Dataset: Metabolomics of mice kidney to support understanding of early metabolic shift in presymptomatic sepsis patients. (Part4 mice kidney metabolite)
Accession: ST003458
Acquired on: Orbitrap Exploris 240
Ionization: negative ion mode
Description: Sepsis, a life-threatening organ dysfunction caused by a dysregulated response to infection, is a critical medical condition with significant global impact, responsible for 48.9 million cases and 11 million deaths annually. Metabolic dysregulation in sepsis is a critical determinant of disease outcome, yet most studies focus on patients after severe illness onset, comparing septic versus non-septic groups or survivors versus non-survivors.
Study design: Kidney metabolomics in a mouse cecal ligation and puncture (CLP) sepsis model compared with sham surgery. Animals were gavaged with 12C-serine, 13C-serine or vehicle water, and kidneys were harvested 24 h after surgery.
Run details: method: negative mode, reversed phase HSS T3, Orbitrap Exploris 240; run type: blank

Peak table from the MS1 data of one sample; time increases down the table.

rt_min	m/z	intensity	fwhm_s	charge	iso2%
10.06	187.861	4.0e4	29	-	-
10.06	604.792	3.8e4	30	-	-
10.06	187.889	3.5e4	7	-	-
10.06	402.163	3.3e4	22	-	-
10.06	464.880	3.0e4	8	-	-
10.06	215.882	2.5e4	14	-	-
10.06	292.869	2.4e4	8	-	-
10.07	302.874	3.2e4	19	-	-
10.07	188.888	2.4e4	6	-	-
10.08	462.877	5.8e4	5	-	-
10.08	480.811	4.3e4	197	-	-
10.08	688.752	4.0e4	48	-	-
10.08	610.809	4.0e4	11	-	-
10.08	251.938	3.4e4	8	-	-
10.08	297.925	3.3e4	6	-	-
10.08	657.717	2.6e4	6	-	-
10.09	622.761	4.2e4	9	-	-
10.09	102.938	3.7e4	36	-	-
10.09	202.867	3.5e4	15	-	-
10.09	117.913	3.3e4	5	-	-
10.11	92.920	3.6e4	7	-	-
10.11	594.838	3.5e4	4	-	-
10.11	212.882	2.6e4	7	-	-
10.12	164.836	3.9e4	52	-	-
10.12	167.924	2.6e4	7	-	-
10.13	686.751	4.2e4	53	-	-
10.13	650.868	3.9e4	18	-	-
10.13	292.883	3.0e4	26	-	-
10.13	482.811	2.9e4	9	-	-
10.13	344.864	2.6e4	7	-	-
10.14	157.863	3.3e4	13	-	-
10.14	662.825	3.1e4	5	-	-
10.14	437.814	2.5e4	7	-	-
10.15	643.778	2.8e4	5	-	-
10.17	644.850	3.7e4	9	-	-
10.17	307.893	3.4e4	20	-	-
10.17	622.707	3.4e4	12	-	-
10.17	218.860	2.7e4	5	-	-
10.17	294.879	2.5e4	9	-	-
10.18	525.772	3.1e4	4	-	-
